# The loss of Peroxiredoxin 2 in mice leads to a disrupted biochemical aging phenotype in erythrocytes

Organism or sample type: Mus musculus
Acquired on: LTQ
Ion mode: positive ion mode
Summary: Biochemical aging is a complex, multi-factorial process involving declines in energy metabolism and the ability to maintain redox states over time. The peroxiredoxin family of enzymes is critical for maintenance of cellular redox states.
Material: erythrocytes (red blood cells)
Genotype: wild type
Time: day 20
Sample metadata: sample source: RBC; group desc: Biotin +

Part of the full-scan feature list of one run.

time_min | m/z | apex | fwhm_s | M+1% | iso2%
2.88 | 312.0 | 1.2e4 | 3 | - | -
2.90 | 408.6 | 1.3e4 | 4 | - | -
2.90 | 426.0 | 1.7e4 | 15 | 38 | -
2.90 | 134.2 | 1.6e4 | 24 | - | -
2.91 | 122.2 | 1.2e4 | 17 | - | -
2.92 | 364.8 | 4.2e4 | 2 | 36 | -
2.92 | 347.1 | 2.5e4 | 2 | - | -
2.92 | 418.4 | 1.7e4 | 11 | - | -
2.92 | 381.8 | 1.3e4 | 2 | - | -
2.92 | 259.2 | 1.3e4 | 10 | - | -
2.93 | 415.3 | 2.6e4 | 2 | - | -
2.93 | 101.2 | 1.3e4 | 11 | - | -
2.93 | 348.1 | 1.2e4 | 3 | - | -
2.94 | 639.1 | 4.1e4 | 3 | - | -
2.94 | 487.4 | 2.1e4 | 2 | - | -
2.94 | 132.2 | 1.7e4 | 12 | - | -
2.94 | 408.3 | 1.5e4 | 4 | - | -
2.94 | 344.0 | 1.1e4 | 3 | - | -
2.95 | 303.7 | 2.7e4 | 3 | - | -
2.95 | 305.8 | 2.6e4 | 2 | - | -
2.95 | 268.1 | 2.4e4 | 3 | - | -
2.95 | 336.8 | 2.3e4 | 3 | - | -
2.95 | 266.0 | 2.1e4 | 3 | - | -
2.95 | 374.7 | 2.0e4 | 2 | - | -
2.95 | 372.1 | 1.8e4 | 2 | - | -
2.95 | 586.0 | 1.7e4 | 2 | 18 | -
2.95 | 589.4 | 1.5e4 | 3 | - | -
2.95 | 563.9 | 1.2e4 | 2 | - | -
2.95 | 379.8 | 1.1e4 | 3 | - | -
2.95 | 413.8 | 1.1e4 | 3 | - | -
2.96 | 412.6 | 2.3e4 | 7 | - | -
2.96 | 351.9 | 2.1e4 | 2 | 28 | -
2.96 | 274.1 | 1.8e4 | 2 | - | -
2.96 | 275.2 | 1.4e4 | 2 | - | -
2.96 | 401.6 | 1.3e4 | 5 | - | -
2.96 | 416.2 | 1.2e4 | 4 | - | -
2.96 | 380.5 | 1.1e4 | 2 | - | -
2.96 | 350.1 | 1.0e4 | 3 | - | -
2.96 | 387.3 | 1.0e4 | 5 | - | -
2.97 | 277.1 | 1.4e4 | 4 | - | -
2.97 | 318.1 | 1.3e4 | 4 | - | -
2.97 | 375.9 | 1.3e4 | 3 | - | -
2.97 | 319.2 | 1.1e4 | 2 | - | -
2.98 | 216.1 | 2.9e4 | 2 | - | -
2.99 | 432.2 | 7.3e4 | 3 | 26 | 7
2.99 | 214.0 | 7.2e4 | 2 | - | -
2.99 | 215.1 | 3.0e4 | 8 | - | -
2.99 | 143.1 | 2.9e4 | 17 | - | -
2.99 | 312.9 | 1.9e4 | 4 | - | -
2.99 | 278.3 | 1.6e4 | 6 | - | -
2.99 | 307.1 | 1.0e4 | 3 | - | -
2.99 | 124.1 | 8.4e4 | 32 | - | -
2.99 | 142.1 | 6.8e4 | 2 | - | -
2.99 | 218.1 | 4.1e4 | 3 | - | -
2.99 | 213.0 | 4.0e4 | 2 | - | -
2.99 | 219.1 | 3.9e4 | 2 | - | -
3.00 | 446.2 | 5.7e4 | 2 | 29 | 8
3.01 | 104.2 | 3.2e4 | 36 | - | -
3.01 | 121.1 | 3.2e4 | 12 | - | -
3.01 | 280.1 | 3.4e4 | 2 | - | -
3.01 | 233.1 | 1.5e4 | 11 | - | -
3.01 | 287.1 | 1.2e4 | 7 | - | -
3.01 | 320.2 | 1.1e4 | 1 | - | -
3.02 | 359.2 | 2.1e4 | 2 | - | -
3.02 | 329.2 | 1.4e4 | 6 | - | -
3.02 | 360.3 | 1.3e4 | 2 | 31 | -
3.02 | 805.6 | 1.3e4 | 11 | - | -
3.02 | 113.2 | 1.2e4 | 6 | - | -
3.03 | 162.1 | 2.2e4 | 13 | - | -
3.04 | 127.2 | 4.9e4 | 13 | - | -
3.04 | 140.3 | 3.0e4 | 2 | - | -
3.04 | 144.2 | 1.5e4 | 25 | - | -
3.04 | 122.2 | 1.3e4 | 13 | - | -
3.04 | 117.2 | 1.1e4 | 25 | - | -
3.05 | 805.1 | 1.5e4 | 3 | - | -
3.09 | 346.2 | 2.1e4 | 3 | - | -
3.09 | 125.2 | 1.3e4 | 23 | - | -
3.09 | 348.2 | 1.0e4 | 5 | - | -
3.09 | 411.8 | 4.4e4 | 9 | - | -
3.10 | 416.2 | 2.5e4 | 2 | - | -
3.11 | 561.1 | 5.1e4 | 3 | 26 | -
3.11 | 563.1 | 2.6e4 | 3 | 27 | 13
3.11 | 347.2 | 1.2e4 | 5 | - | -
3.11 | 336.6 | 1.1e4 | 3 | - | -
3.11 | 476.3 | 5.4e4 | 2 | 22 | 8
3.11 | 321.1 | 1.3e4 | 3 | - | -
3.12 | 411.4 | 6.2e4 | 10 | - | -
3.12 | 408.8 | 1.5e4 | 8 | - | -
3.12 | 228.1 | 1.5e4 | 35 | - | -
3.13 | 417.3 | 5.4e4 | 12 | - | -
3.13 | 490.2 | 4.1e4 | 2 | 28 | -
3.13 | 259.3 | 1.3e4 | 3 | - | -
3.13 | 210.0 | 7.2e4 | 4 | - | -
3.13 | 811.0 | 2.1e4 | 8 | 55 | 20
3.13 | 118.2 | 1.7e4 | 35 | - | -
3.13 | 242.1 | 1.4e4 | 8 | - | -
3.14 | 227.1 | 2.1e4 | 3 | - | -
3.14 | 323.3 | 1.5e4 | 26 | - | -
3.15 | 101.2 | 1.4e4 | 13 | - | -
3.15 | 253.1 | 1.3e4 | 4 | - | -
3.16 | 409.9 | 2.3e4 | 7 | - | -
3.17 | 561.2 | 4.4e4 | 2 | - | -
3.17 | 354.2 | 3.8e4 | 8 | - | -
3.17 | 277.0 | 3.6e4 | 2 | - | -
3.17 | 262.1 | 1.9e4 | 4 | - | -
3.17 | 248.1 | 1.6e4 | 7 | - | -
3.17 | 563.1 | 1.4e4 | 3 | - | -
3.17 | 275.2 | 1.3e4 | 3 | - | -
3.17 | 626.6 | 1.3e4 | 2 | - | -
3.17 | 332.2 | 1.1e4 | 3 | - | -
3.17 | 369.3 | 1.1e4 | 6 | - | -
3.17 | 317.0 | 1.1e4 | 2 | - | -
3.18 | 348.1 | 3.3e4 | 2 | 30 | 22
3.18 | 632.9 | 3.2e4 | 3 | 37 | -
3.18 | 470.9 | 3.1e4 | 2 | 37 | -
3.18 | 156.1 | 2.5e4 | 2 | - | -
3.18 | 470.2 | 1.8e4 | 2 | - | -
3.18 | 336.6 | 1.3e4 | 2 | - | -
3.18 | 319.0 | 1.3e4 | 2 | - | -
3.18 | 315.2 | 1.2e4 | 4 | - | -
3.18 | 361.2 | 1.1e4 | 3 | - | -
3.18 | 387.6 | 1.0e4 | 3 | - | -
3.18 | 359.2 | 4.3e4 | 2 | - | -
3.18 | 255.0 | 4.0e4 | 2 | - | -
3.18 | 627.4 | 3.7e4 | 2 | 37 | 12
3.18 | 632.6 | 2.3e4 | 2 | 41 | 13
3.18 | 360.2 | 2.2e4 | 2 | - | -
3.18 | 304.1 | 1.2e4 | 8 | - | -
3.19 | 448.5 | 3.4e4 | 2 | - | -
3.19 | 346.1 | 1.0e4 | 3 | - | -
3.19 | 344.9 | 1.0e4 | 4 | - | -
3.19 | 327.1 | 9.9e3 | 5 | - | -
3.20 | 410.9 | 4.2e4 | 5 | - | -
3.20 | 250.1 | 1.6e4 | 3 | - | -
3.20 | 188.1 | 4.3e4 | 3 | - | -
3.21 | 138.2 | 2.3e4 | 11 | - | -
3.21 | 402.5 | 9.9e3 | 3 | - | -
3.22 | 320.2 | 1.6e4 | 2 | - | -
3.22 | 172.3 | 6.0e4 | 5 | - | -
3.22 | 189.1 | 2.9e4 | 5 | - | -
3.22 | 160.2 | 2.4e4 | 23 | - | -
3.22 | 336.9 | 1.3e4 | 6 | - | -
3.22 | 407.7 | 1.2e4 | 2 | - | -
3.23 | 520.3 | 4.5e4 | 2 | 22 | -
3.23 | 460.4 | 1.3e4 | 2 | - | -
3.24 | 243.0 | 1.8e4 | 3 | - | -
3.24 | 805.0 | 1.4e4 | 3 | - | -
3.25 | 534.2 | 3.3e4 | 2 | 31 | 13
3.25 | 226.1 | 2.5e4 | 3 | - | -
3.25 | 126.2 | 1.1e4 | 22 | - | -
3.25 | 464.3 | 9.9e3 | 2 | - | -
3.25 | 194.1 | 3.7e4 | 13 | - | -
3.25 | 209.1 | 3.7e4 | 22 | - | -
3.25 | 441.3 | 2.5e4 | 3 | - | -
3.26 | 361.2 | 4.4e4 | 2 | 30 | -
3.27 | 517.2 | 2.0e4 | 3 | - | -
3.27 | 134.2 | 1.6e4 | 20 | - | -
3.27 | 349.1 | 1.6e4 | 2 | - | -
3.27 | 384.3 | 1.0e4 | 7 | - | -
3.27 | 378.1 | 1.0e4 | 3 | - | -
3.27 | 233.4 | 3.3e4 | 6 | - | -
3.27 | 296.2 | 2.1e4 | 2 | - | -
3.27 | 295.2 | 1.8e4 | 2 | - | -
3.28 | 411.2 | 6.5e4 | 4 | - | -
3.28 | 297.1 | 1.4e4 | 3 | - | -
3.30 | 119.1 | 2.1e4 | 36 | - | -
3.31 | 315.2 | 1.7e4 | 2 | - | -
3.31 | 231.1 | 1.7e4 | 36 | - | -
3.31 | 326.5 | 1.4e4 | 4 | - | -
3.31 | 805.6 | 1.1e4 | 5 | - | -
3.32 | 394.4 | 7.5e4 | 6 | - | -
3.32 | 411.8 | 6.0e4 | 2 | - | -
3.32 | 121.1 | 2.5e4 | 13 | - | -
3.32 | 329.9 | 2.4e4 | 15 | - | -
3.33 | 564.3 | 4.8e4 | 2 | 26 | 11
3.33 | 248.1 | 1.1e4 | 10 | - | -
3.34 | 129.1 | 4.8e4 | 22 | - | -
3.35 | 410.7 | 3.3e4 | 6 | - | -
3.35 | 578.3 | 2.2e4 | 2 | 24 | -
3.35 | 504.3 | 1.5e4 | 2 | 39 | 18
3.35 | 230.1 | 1.7e4 | 22 | - | -
3.36 | 805.3 | 2.3e4 | 5 | 45 | -
3.37 | 411.5 | 6.5e4 | 4 | - | -
3.37 | 208.1 | 2.9e4 | 14 | - | -
3.37 | 409.2 | 2.1e4 | 14 | - | -
3.37 | 193.2 | 1.9e4 | 36 | - | -
3.37 | 207.0 | 2.3e4 | 22 | - | -
3.38 | 411.0 | 5.2e4 | 4 | - | -
3.38 | 323.3 | 1.9e4 | 20 | - | -
3.38 | 221.1 | 1.6e4 | 11 | - | -
3.40 | 412.4 | 1.9e4 | 4 | 44 | -
3.40 | 408.6 | 1.6e4 | 15 | - | -
3.40 | 261.2 | 1.3e4 | 3 | - | -
3.40 | 336.3 | 1.3e4 | 11 | - | -
3.40 | 211.0 | 3.8e4 | 4 | - | -
3.40 | 301.1 | 2.0e4 | 2 | - | -
3.41 | 410.2 | 3.3e4 | 13 | - | -
3.41 | 336.9 | 1.8e4 | 9 | - | -
3.41 | 302.1 | 1.6e4 | 4 | - | -
3.41 | 812.3 | 1.6e4 | 4 | - | -
